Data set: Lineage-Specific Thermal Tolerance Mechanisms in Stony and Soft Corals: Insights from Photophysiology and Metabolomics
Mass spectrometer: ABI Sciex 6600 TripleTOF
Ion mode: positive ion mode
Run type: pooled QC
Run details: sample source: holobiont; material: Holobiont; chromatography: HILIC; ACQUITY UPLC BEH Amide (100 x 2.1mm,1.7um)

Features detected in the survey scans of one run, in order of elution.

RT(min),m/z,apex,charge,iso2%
2.46,738.660,4.1e6,1,-
2.46,744.552,3.8e6,1,-
2.46,115.123,3.7e6,-,-
2.46,750.584,3.6e6,-,-
2.46,658.246,1.8e6,-,-
2.46,840.561,1.6e6,-,-
2.46,375.176,1.5e6,-,-
2.46,755.540,1.2e6,-,-
2.47,300.290,9.3e6,-,-
2.47,356.144,5.9e6,-,-
2.47,675.266,5.4e6,1,-
2.47,786.655,2.6e6,1,-
2.47,730.537,2.4e6,-,-
2.47,242.284,2.3e6,-,-
2.47,558.229,1.9e6,-,-
2.48,760.641,6.6e6,1,-
2.48,440.348,3.5e6,-,-
2.48,742.537,3.0e6,-,-
2.48,601.519,2.7e6,-,-
2.48,808.642,2.6e6,-,-
2.48,784.643,2.5e6,-,-
2.48,102.128,2.4e6,-,-
2.49,136.062,1.5e7,-,-
2.49,734.564,1.1e7,1,-
2.49,760.647,7.7e6,1,-
2.49,756.614,7.5e6,1,-
2.49,416.203,3.5e6,-,-
2.49,746.632,3.2e6,-,-
2.49,533.198,2.9e6,-,-
2.49,806.627,2.8e6,1,-
2.49,892.631,2.6e6,1,-
2.49,603.534,1.8e6,-,-
2.49,512.187,1.7e6,-,-
2.49,864.572,1.5e6,-,-
2.49,460.399,1.3e6,-,-
2.49,108.081,1.0e6,-,-
2.50,286.310,9.8e6,-,-
2.50,778.596,8.2e6,1,-
2.50,448.342,8.0e6,1,-
2.50,754.597,6.3e6,1,-
2.50,780.616,5.1e6,1,-
2.50,706.536,4.8e6,1,-
2.50,78.287,3.1e6,-,-
2.50,78.399,1.5e6,-,-
2.50,174.103,1.1e6,-,-
2.51,758.629,1.1e7,1,-
2.51,268.300,6.2e6,-,-
2.51,774.562,5.7e6,1,-
2.51,860.600,3.1e6,1,-
2.51,447.161,2.9e6,-,-
2.51,820.625,1.0e6,-,-
2.53,752.583,1.1e7,1,-
2.53,720.613,8.7e6,1,-
2.53,814.592,7.1e6,1,-
2.53,74.287,7.0e6,-,-
2.53,750.567,6.4e6,1,-
2.53,744.615,5.1e6,-,-
2.53,724.644,4.0e6,1,-
2.53,910.640,3.1e6,-,-
2.53,76.954,2.6e6,-,-
2.53,850.593,2.2e6,-,-
2.53,446.326,2.0e6,-,-
2.53,78.063,1.9e6,-,-
2.53,199.009,1.9e6,-,-
2.53,997.531,1.7e6,-,-
2.53,225.123,1.6e6,-,-
2.53,784.546,1.6e6,-,-
2.53,176.058,1.6e6,-,-
2.53,79.620,1.3e6,-,-
2.53,848.582,1.3e6,-,-
2.53,84.044,1.2e6,-,-
2.53,78.511,1.1e6,-,-
2.54,714.566,1.5e7,1,-
2.54,700.551,1.4e7,1,-
2.54,722.629,9.6e6,1,-
2.54,734.628,5.6e6,1,-
2.54,71.172,4.9e6,-,-
2.54,740.583,4.5e6,1,-
2.54,370.161,3.8e6,-,-
2.54,380.279,3.6e6,-,-
2.54,738.567,3.1e6,-,-
2.54,223.108,2.1e6,-,-
2.54,185.059,1.8e6,-,-
2.54,137.082,1.6e6,-,-
2.54,646.505,1.6e6,-,-
2.54,75.956,1.5e6,-,-
2.55,826.594,9.2e6,1,-
2.55,337.321,8.5e6,-,-
2.55,72.730,6.3e6,-,-
2.55,75.844,5.2e6,-,-
2.55,742.601,4.4e6,1,-
2.55,736.643,4.3e6,1,-
2.55,75.397,3.3e6,-,-
2.55,75.621,3.1e6,-,-
2.55,73.839,2.3e6,-,-
2.55,722.535,2.2e6,-,-
2.55,77.178,2.1e6,-,-
2.56,728.582,1.4e7,1,-
2.56,142.097,6.4e6,-,-
2.56,774.627,5.1e6,1,-
2.56,74.063,4.2e6,-,-
2.56,724.549,3.8e6,1,-
2.56,840.648,3.3e6,1,-
2.56,144.032,2.7e6,-,-
2.56,77.402,2.4e6,-,-
2.56,402.187,2.3e6,-,-
2.56,607.182,2.0e6,-,-
2.56,74.175,1.9e6,-,-
2.56,101.035,1.8e6,-,-
2.56,84.081,1.6e6,-,-
2.56,75.732,1.6e6,-,-
2.56,798.564,1.6e6,-,-
2.56,75.508,1.5e6,-,-
2.56,72.081,1.4e6,-,-
2.56,189.113,1.2e6,-,-
2.56,716.547,1.1e6,-,-
2.57,662.535,1.2e7,1,-
2.57,75.844,9.1e6,-,-
2.57,72.841,5.4e6,-,-
2.57,710.533,4.9e6,1,-
2.57,74.399,4.2e6,-,-
2.57,75.956,4.0e6,-,-
2.57,70.948,3.7e6,-,-
2.57,778.652,2.9e6,-,-
2.57,389.192,2.8e6,-,-
2.57,587.229,2.2e6,-,-
2.57,125.025,2.0e6,-,-
2.58,712.550,1.3e7,1,-
2.58,74.287,9.8e6,-,-
2.58,686.536,7.2e6,1,-
2.58,206.046,6.6e6,-,-
2.58,660.521,4.6e6,1,-
2.58,692.547,4.5e6,1,-
2.58,447.197,3.4e6,-,-
2.58,72.282,2.9e6,-,-
2.58,206.077,1.7e6,-,-
2.58,70.725,1.6e6,-,-
2.58,72.393,1.2e6,-,-
2.59,183.061,9.9e6,-,-
2.59,101.107,8.3e6,-,-
2.59,844.605,8.2e6,-,-
2.59,167.048,6.8e6,-,-
2.59,684.520,6.3e6,1,-
2.59,72.506,5.6e6,-,-
2.59,736.571,4.9e6,1,-
2.59,166.051,4.7e6,-,-
2.59,634.504,4.4e6,-,-
2.59,299.163,4.0e6,-,-
2.59,126.022,3.0e6,-,-
2.59,72.617,2.6e6,-,-
2.59,234.020,2.5e6,-,-
2.59,259.129,2.4e6,-,-
2.59,804.670,2.1e6,-,-
2.59,201.087,1.8e6,-,-
2.59,690.531,1.4e6,-,-
2.59,653.521,1.3e6,-,-
2.59,722.491,1.1e6,-,-
2.60,124.024,1.5e7,-,-
2.60,218.046,1.4e7,-,-
2.60,71.173,1.2e7,-,-
2.60,610.504,1.1e7,1,-
2.60,158.012,6.2e6,-,-
2.60,71.284,5.3e6,-,-
2.60,688.493,5.2e6,-,-
2.60,160.045,4.7e6,-,-
2.60,311.164,3.9e6,-,-
2.60,768.635,3.1e6,-,-
2.60,804.254,2.9e6,-,-
2.60,620.489,2.7e6,-,-
2.60,790.657,2.6e6,-,-
2.60,748.570,2.1e6,-,-
2.60,792.255,2.0e6,-,-
2.60,401.102,1.7e6,-,-
2.60,307.062,1.5e6,-,-
2.61,776.639,1.5e7,1,-
2.61,127.087,1.3e7,-,-
2.61,98.975,6.7e6,-,-
2.61,70.949,5.6e6,-,-
2.61,672.520,4.3e6,1,-
2.61,356.145,4.0e6,-,-
2.61,98.097,3.1e6,-,-
2.61,1002.615,2.5e6,1,-
2.61,71.060,2.3e6,-,-
2.61,97.991,1.6e6,-,-
2.62,265.165,1.5e7,-,-
2.62,177.112,1.4e7,-,-
2.62,364.269,1.3e7,-,-
2.62,89.060,7.5e6,-,-
2.62,133.086,6.0e6,-,-
2.62,845.609,4.7e6,-,-
2.62,802.655,3.0e6,-,-
2.62,661.484,2.9e6,-,-
2.62,378.129,2.2e6,-,-
2.62,345.242,1.8e6,-,-
2.62,284.046,1.7e6,-,-
2.62,695.325,1.7e6,-,-
2.64,636.499,1.5e7,-,-
2.64,762.626,7.7e6,1,21
2.64,458.177,7.2e6,-,-
2.64,738.624,5.5e6,1,-
2.64,464.261,5.1e6,-,-
2.64,678.470,5.0e6,1,-
2.64,752.639,3.1e6,-,-
2.64,686.476,2.9e6,-,-
2.64,830.588,2.0e6,-,-
2.64,323.040,1.6e6,-,-
2.64,596.488,1.4e6,-,-
2.65,617.456,4.4e6,-,-
2.65,267.210,4.4e6,-,-
2.65,988.599,3.4e6,-,-
2.65,712.571,3.3e6,-,-
2.65,615.441,2.8e6,-,-
2.65,161.132,2.6e6,-,-
2.65,995.512,2.4e6,-,-
2.65,730.563,2.4e6,-,-
2.65,582.451,2.3e6,-,-
2.65,159.017,2.2e6,-,-
2.65,1017.515,2.0e6,-,-
2.65,70.384,1.8e6,-,-
2.65,493.279,1.8e6,-,-
2.66,734.594,1.1e7,1,-
2.66,732.578,8.8e6,1,-
2.66,285.221,5.7e6,-,-
2.66,132.102,5.7e6,-,-
2.66,736.608,4.9e6,1,-
2.66,580.436,4.8e6,-,-
2.66,990.616,4.2e6,1,-
2.66,257.190,3.7e6,-,-
2.66,997.527,3.7e6,-,-
2.66,239.179,3.2e6,-,-
2.66,464.337,3.1e6,-,-
2.66,621.451,2.6e6,-,-
2.66,70.608,2.4e6,-,-
2.66,742.563,2.3e6,-,-
2.66,173.132,2.3e6,-,-
2.66,91.054,2.2e6,-,-
2.66,171.117,2.0e6,-,-
2.66,201.164,2.0e6,-,-
2.66,375.176,1.9e6,-,-
2.66,754.654,1.7e6,-,-
2.66,159.117,1.7e6,-,-
2.66,169.101,1.6e6,-,-
2.66,105.070,1.2e6,-,-
2.66,349.237,1.0e6,-,-
2.67,682.561,1.3e7,-,-
2.67,650.440,9.9e6,1,-
2.67,724.608,9.1e6,1,-
2.67,718.561,6.9e6,1,-
2.67,962.584,5.4e6,1,-
2.67,241.195,4.8e6,-,-
2.67,702.470,2.2e6,-,-
2.67,792.577,2.2e6,-,-
2.67,969.497,1.9e6,-,-
2.67,351.253,1.9e6,-,-
2.67,766.617,1.9e6,-,-
2.67,277.227,1.8e6,-,-
2.67,185.132,1.6e6,-,-
2.67,644.230,1.2e6,-,-
2.67,339.289,1.2e6,-,-
2.68,335.258,1.4e7,1,-
2.68,668.546,1.4e7,1,-
2.68,710.592,1.3e7,1,-
2.68,369.129,1.0e7,1,-
2.68,325.139,7.0e6,-,-
2.68,680.546,6.8e6,1,-
2.68,337.274,6.1e6,1,-
2.68,259.206,5.8e6,1,-
2.68,726.623,4.9e6,1,-
2.68,706.562,4.7e6,1,-
2.68,279.098,4.7e6,-,-
2.68,591.441,4.7e6,1,-
2.68,309.242,4.1e6,-,-
2.68,423.137,3.7e6,-,-
2.68,964.598,3.6e6,1,-
2.68,297.144,3.3e6,-,-
2.68,971.512,3.1e6,1,-
2.68,574.326,2.9e6,-,-
2.68,589.425,2.8e6,-,-
2.68,323.087,2.7e6,-,-
2.68,684.540,2.5e6,-,-
2.68,418.182,2.2e6,-,-
2.68,688.354,2.0e6,-,-
2.68,716.548,2.0e6,-,-
2.68,547.214,2.0e6,-,-
2.68,991.499,1.9e6,-,-
2.68,738.586,1.6e6,-,-
2.68,261.221,1.4e6,-,-
2.68,265.118,1.4e6,-,-
2.68,295.093,1.2e6,-,-
2.68,693.308,1.1e6,-,-
2.69,609.198,1.2e7,1,25
2.69,313.274,1.0e7,1,-
2.69,698.591,8.3e6,1,-
2.69,613.482,7.5e6,1,-
2.69,518.421,6.0e6,1,-
2.69,579.278,5.6e6,-,-
2.69,379.209,5.3e6,-,-
2.69,712.607,4.6e6,1,-
2.69,318.300,4.3e6,-,-
2.69,539.288,3.9e6,-,-
2.69,615.498,3.1e6,-,-
2.69,595.247,2.8e6,-,-
2.69,593.456,2.4e6,-,-
2.69,404.166,2.3e6,-,-
2.69,690.369,2.3e6,-,-
2.69,704.546,2.1e6,-,-
2.69,930.613,1.9e6,-,-
2.69,933.554,1.5e6,-,-
2.69,494.177,1.4e6,-,-
2.69,652.516,1.4e6,-,-
2.69,80.050,1.3e6,-,-
2.69,932.627,1.1e6,-,-
2.69,157.134,9.7e5,-,-
2.70,378.321,1.3e7,1,-
2.70,708.577,1.2e7,1,-
2.70,666.531,8.5e6,1,-
2.70,650.225,5.6e6,1,-
2.70,654.531,5.5e6,-,-
2.70,141.006,3.9e6,-,-
2.70,549.178,3.8e6,1,-
2.70,670.525,3.3e6,-,-
2.70,608.190,2.6e6,-,-
2.70,585.451,2.6e6,-,-
2.70,591.187,2.3e6,1,-
2.70,926.582,2.1e6,-,-
2.70,587.467,2.1e6,-,-
2.70,631.181,2.1e6,-,-
2.70,589.483,2.0e6,-,-
2.70,928.598,1.9e6,-,-
2.70,293.113,1.3e6,-,-
2.70,225.112,1.2e6,-,-
2.71,295.238,8.0e6,1,-
2.71,683.565,6.3e6,-,-
2.71,311.258,3.5e6,-,-
2.71,82.065,2.9e6,-,-
2.71,640.515,2.2e6,-,-
2.71,146.081,1.5e6,-,-
2.71,934.644,1.4e6,-,-
2.71,199.009,1.3e6,-,-
2.71,118.086,1.2e6,-,-
2.71,73.076,1.0e6,-,-
2.72,456.405,1.4e7,1,-
2.72,100.076,8.9e6,-,-
2.72,143.004,1.8e6,-,-
2.72,638.500,1.1e6,-,-
2.73,156.984,1.2e7,-,-
2.73,440.277,8.2e6,-,-
2.73,305.134,3.6e6,-,-
2.73,276.108,2.5e6,-,-
2.73,502.389,2.2e6,-,-
2.73,198.010,2.0e6,-,-
2.73,152.983,1.7e6,-,-
2.73,252.904,1.3e6,-,-
2.73,174.995,1.3e6,-,-
2.73,250.907,1.2e6,-,-
2.75,115.958,7.2e6,-,-
2.75,504.405,7.0e6,1,-
2.75,234.041,6.1e6,-,-
2.75,670.561,5.7e6,1,-
2.75,409.292,5.0e6,-,-
2.75,158.981,4.2e6,-,-
2.75,117.955,2.5e6,-,-
2.75,137.059,2.4e6,-,-
2.75,572.335,2.3e6,-,-
2.75,302.080,2.3e6,-,-
2.75,832.594,1.9e6,-,-
2.75,285.242,1.6e6,-,-
2.75,361.161,1.6e6,-,-
2.75,154.980,1.5e6,-,-
2.75,454.389,1.3e6,-,-
2.75,80.948,1.2e6,-,-
2.76,371.145,6.2e6,-,-
2.76,422.348,5.7e6,-,-
2.76,550.351,4.4e6,1,-
2.76,275.055,1.8e6,-,-
2.76,409.122,1.1e6,-,-
2.77,533.198,3.3e6,-,-
2.77,676.491,2.9e6,1,-
2.77,342.129,1.7e6,-,-
2.77,72.081,1.3e6,-,-
2.77,191.154,1.2e6,-,-
2.77,324.118,1.0e6,-,-
2.77,154.123,1.0e6,-,-
2.77,86.097,9.9e5,-,-
2.78,472.342,4.0e6,1,-
2.78,476.374,3.8e6,-,-
2.78,570.318,9.7e5,-,-
2.79,415.171,1.5e7,1,-
2.79,433.182,1.1e7,1,-
2.79,519.314,5.5e6,1,-
2.79,548.335,4.9e6,1,-
2.79,267.098,3.3e6,-,-
2.79,298.188,2.7e6,-,-
2.79,410.233,2.6e6,-,-
2.79,400.171,2.6e6,-,-
2.79,188.128,2.5e6,-,-
2.79,464.167,1.6e6,-,-
2.79,341.134,1.5e6,-,-
2.79,302.134,1.5e6,-,-
2.79,385.180,1.4e6,-,-
